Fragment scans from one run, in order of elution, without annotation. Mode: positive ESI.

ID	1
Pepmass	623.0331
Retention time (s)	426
289.944(8),
290.930(5),
291.940(5),
329.955(6),
331.953(15),
333.947(5),
351.961(9),
353.953(6),
373.961(4),
393.971(25),
395.967(6),
413.975(17),
415.971(15),
455.987(20),
457.983(7),
475.992(22),
477.989(40),
478.987(6),
540.005(100),
541.010(9),
558.014(34),
623.032(81)
$$$$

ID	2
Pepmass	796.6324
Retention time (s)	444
109.104(8),
146.989(11),
149.137(5),
177.135(5),
184.074(100),
185.076(13),
217.095(6),
236.151(11),
274.146(5),
313.283(6),
364.143(5),
420.313(5),
502.412(16),
512.333(6),
564.975(6),
626.513(6),
627.555(7),
749.508(6),
750.510(7),
763.631(9),
778.625(10),
786.485(6)
$$$$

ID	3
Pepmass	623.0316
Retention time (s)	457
204.976(5),
269.937(6),
287.949(5),
289.945(6),
290.928(5),
291.938(5),
309.951(5),
331.954(15),
351.961(10),
373.963(5),
393.970(28),
413.978(18),
415.973(17),
455.986(22),
457.981(8),
475.994(25),
477.989(39),
478.989(5),
540.006(100),
541.012(11),
558.018(31),
623.032(93)
$$$$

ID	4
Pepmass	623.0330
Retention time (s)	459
289.943(7),
290.927(5),
331.953(12),
333.945(6),
349.959(5),
351.960(9),
353.956(7),
373.969(5),
393.971(27),
395.967(5),
413.978(17),
415.972(16),
455.986(24),
457.984(8),
475.992(22),
477.988(40),
478.988(5),
540.007(100),
541.009(12),
558.015(36),
559.015(6),
623.031(87)
$$$$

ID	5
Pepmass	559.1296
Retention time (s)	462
209.030(1),
219.165(1),
223.062(7),
224.066(4),
225.044(8),
226.045(3),
227.042(4),
228.034(1),
285.014(3),
287.004(2),
299.061(5),
300.059(5),
301.058(4),
301.212(2),
302.057(3),
303.070(1),
305.015(3),
355.066(2),
356.070(3),
357.066(7),
358.065(4),
559.131(100)
$$$$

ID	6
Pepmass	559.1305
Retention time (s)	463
207.035(2),
223.063(3),
224.064(3),
225.048(5),
226.042(6),
227.042(4),
228.038(2),
229.034(1),
283.050(1),
285.015(2),
287.006(3),
299.064(2),
300.063(4),
301.058(5),
302.063(5),
306.012(1),
355.065(2),
357.068(6),
358.076(2),
359.061(1),
361.024(1),
559.130(100)
$$$$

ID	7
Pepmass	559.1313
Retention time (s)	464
120.051(7),
177.064(7),
191.143(6),
195.119(6),
206.041(8),
219.174(9),
223.068(8),
224.062(6),
225.059(11),
227.042(8),
270.272(6),
283.030(7),
289.149(7),
301.060(11),
302.046(9),
382.355(6),
383.214(5),
385.165(7),
559.135(100)
$$$$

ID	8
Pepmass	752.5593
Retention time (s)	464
120.969(35),
125.001(8),
127.115(8),
164.012(100),
184.076(80),
306.278(13),
353.223(9),
429.268(13),
574.500(13),
589.507(8),
589.551(53),
590.558(20),
611.544(18),
612.533(9),
613.565(12),
615.575(16),
629.541(9),
709.428(8),
709.511(81),
710.519(40),
711.498(8),
752.553(52)
$$$$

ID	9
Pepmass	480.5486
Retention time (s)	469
123.115(3),
172.210(3),
179.072(2),
181.114(3),
184.203(2),
191.108(3),
254.268(2),
256.303(8),
270.308(2),
281.231(2),
312.363(2),
478.538(5),
480.548(100)
$$$$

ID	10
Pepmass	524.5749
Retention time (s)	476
100.080(3),
203.180(4),
212.235(4),
239.236(5),
240.260(5),
267.273(5),
268.300(33),
272.316(4),
278.213(4),
284.320(4),
296.335(35),
297.337(7),
300.294(4),
300.329(10),
352.395(4),
506.438(4),
506.540(6),
506.583(12),
522.591(55),
524.574(100)
$$$$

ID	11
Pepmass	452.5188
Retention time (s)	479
189.062(5),
200.235(4),
228.263(5),
229.283(4),
268.298(4),
300.327(32),
301.320(4),
338.388(4),
354.376(4),
363.241(4),
393.332(5),
450.502(6),
452.517(100)
$$$$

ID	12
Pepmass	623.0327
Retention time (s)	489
289.944(5),
331.953(11),
351.962(9),
353.955(5),
373.962(5),
393.969(19),
395.964(5),
411.977(4),
413.976(13),
415.971(14),
455.989(21),
457.979(6),
475.993(20),
477.988(35),
478.986(5),
540.006(97),
541.008(15),
558.017(32),
559.017(4),
620.706(7),
623.033(100)
$$$$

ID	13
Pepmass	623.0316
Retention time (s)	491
289.944(7),
329.955(4),
331.953(13),
333.948(6),
349.965(5),
351.960(6),
353.955(6),
373.965(5),
391.974(5),
393.970(25),
413.977(14),
415.973(14),
455.985(19),
457.984(7),
475.994(22),
477.989(36),
478.987(5),
540.006(100),
541.009(14),
558.016(31),
620.702(7),
623.032(90)
$$$$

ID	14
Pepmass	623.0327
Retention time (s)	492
204.975(4),
269.937(5),
287.947(5),
289.944(6),
329.958(5),
331.953(11),
351.958(11),
353.957(4),
393.969(24),
395.970(4),
413.976(16),
415.971(13),
455.986(16),
457.983(5),
475.994(21),
477.989(38),
540.005(100),
541.006(12),
558.017(32),
559.022(4),
620.708(8),
623.032(88)
$$$$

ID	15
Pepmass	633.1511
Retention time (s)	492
167.056(1),
223.064(6),
224.063(4),
225.062(5),
227.042(3),
285.010(3),
286.008(2),
287.009(4),
299.058(6),
300.060(4),
301.058(6),
305.015(1),
355.068(6),
356.067(5),
357.066(14),
358.066(5),
359.063(1),
361.025(4),
362.023(1),
372.099(2),
373.097(2),
633.149(100)
$$$$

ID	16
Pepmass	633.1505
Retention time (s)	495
123.085(8),
141.093(7),
177.127(9),
223.070(18),
224.063(10),
225.043(14),
226.066(7),
237.097(7),
261.217(7),
285.012(8),
286.009(8),
287.008(8),
303.016(9),
305.021(7),
326.375(13),
355.075(12),
356.063(9),
358.064(9),
359.028(7),
360.011(10),
361.019(14),
633.153(100)
$$$$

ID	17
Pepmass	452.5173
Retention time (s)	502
153.088(2),
200.236(6),
256.308(2),
282.314(2),
284.331(4),
285.318(2),
300.326(40),
301.334(3),
405.230(2),
436.499(2),
450.499(3),
452.515(100)
$$$$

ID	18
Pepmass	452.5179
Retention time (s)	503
125.077(1),
171.010(3),
187.049(1),
189.015(3),
200.242(1),
228.263(1),
282.315(2),
284.333(3),
300.326(29),
301.142(6),
301.331(4),
410.404(2),
413.223(2),
413.266(11),
414.272(4),
450.418(2),
450.493(3),
452.518(100)
$$$$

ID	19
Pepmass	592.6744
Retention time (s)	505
284.332(1),
340.392(2),
590.656(4),
592.673(100)
$$$$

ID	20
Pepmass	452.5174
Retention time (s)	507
200.239(4),
210.149(1),
282.317(3),
284.335(4),
300.324(34),
301.329(5),
450.506(4),
452.517(100)
$$$$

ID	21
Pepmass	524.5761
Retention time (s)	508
95.093(3),
239.233(5),
254.281(5),
267.272(6),
268.297(51),
269.309(7),
270.298(4),
273.294(3),
282.318(5),
296.331(51),
297.333(10),
299.060(4),
300.328(7),
506.577(6),
507.559(4),
508.562(4),
522.511(3),
522.592(67),
524.571(100)
$$$$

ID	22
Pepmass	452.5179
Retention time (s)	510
168.002(2),
200.240(2),
284.332(2),
300.326(41),
301.331(6),
450.514(2),
452.518(100)
$$$$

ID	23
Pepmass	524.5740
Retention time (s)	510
95.089(3),
124.126(3),
212.236(3),
254.283(3),
268.301(37),
269.303(7),
270.318(3),
271.311(4),
272.293(9),
282.322(3),
284.330(3),
296.328(32),
297.327(5),
328.360(3),
352.394(5),
439.832(3),
481.282(23),
482.286(9),
506.562(18),
507.568(5),
522.594(61),
524.575(100)
$$$$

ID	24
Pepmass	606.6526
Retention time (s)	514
95.094(2),
164.115(3),
170.058(2),
171.114(3),
220.098(3),
267.265(12),
275.207(4),
284.299(4),
285.326(3),
296.329(7),
323.336(10),
324.332(3),
324.359(5),
327.376(3),
338.374(3),
352.387(13),
353.388(3),
590.650(4),
591.654(3),
604.642(4),
604.681(5),
606.652(100)
$$$$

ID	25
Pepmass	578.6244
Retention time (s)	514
146.096(2),
163.152(3),
239.239(3),
254.300(3),
267.271(6),
268.306(5),
270.317(8),
285.340(3),
295.293(3),
296.331(7),
300.326(3),
301.322(2),
301.353(2),
323.326(3),
324.361(4),
325.366(2),
326.376(4),
562.629(5),
563.641(3),
575.505(3),
576.642(16),
578.624(100)
$$$$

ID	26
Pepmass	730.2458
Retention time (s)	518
184.076(12),
306.279(6),
339.288(37),
340.291(8),
392.290(7),
589.555(100),
590.557(42),
591.564(7)
$$$$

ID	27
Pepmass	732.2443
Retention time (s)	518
135.120(5),
183.211(6),
184.075(58),
185.079(5),
236.150(9),
253.286(6),
263.238(6),
306.279(18),
307.290(7),
308.295(4),
309.314(4),
339.289(60),
340.291(15),
359.023(4),
371.103(5),
392.288(8),
474.378(24),
498.382(8),
575.511(4),
589.557(100),
590.559(57),
591.558(16)
$$$$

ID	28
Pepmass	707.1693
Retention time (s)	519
167.061(3),
184.074(4),
223.064(7),
224.066(3),
225.052(5),
285.011(5),
287.007(4),
299.061(10),
300.063(6),
301.060(7),
302.058(3),
355.068(8),
356.069(9),
357.066(12),
358.067(4),
359.029(5),
360.028(3),
361.025(8),
362.026(3),
431.086(3),
563.505(3),
707.169(100)
$$$$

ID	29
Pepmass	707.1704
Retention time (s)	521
109.109(5),
184.075(38),
185.076(9),
223.065(6),
224.065(11),
285.016(6),
286.007(7),
299.061(7),
300.058(7),
301.059(7),
355.071(5),
356.067(5),
357.069(21),
358.070(5),
359.034(8),
360.027(6),
361.031(10),
371.107(5),
374.097(5),
446.336(6),
563.497(12),
707.171(100)
$$$$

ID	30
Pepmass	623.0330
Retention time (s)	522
269.938(4),
287.949(5),
289.941(7),
290.930(4),
291.939(5),
331.952(11),
351.965(5),
353.954(6),
393.969(20),
395.966(5),
413.979(15),
415.972(11),
455.987(18),
457.982(5),
475.993(18),
477.988(38),
478.986(5),
540.005(94),
541.012(13),
558.017(38),
620.705(13),
623.032(100)
$$$$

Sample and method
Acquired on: impact
Run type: blank
Data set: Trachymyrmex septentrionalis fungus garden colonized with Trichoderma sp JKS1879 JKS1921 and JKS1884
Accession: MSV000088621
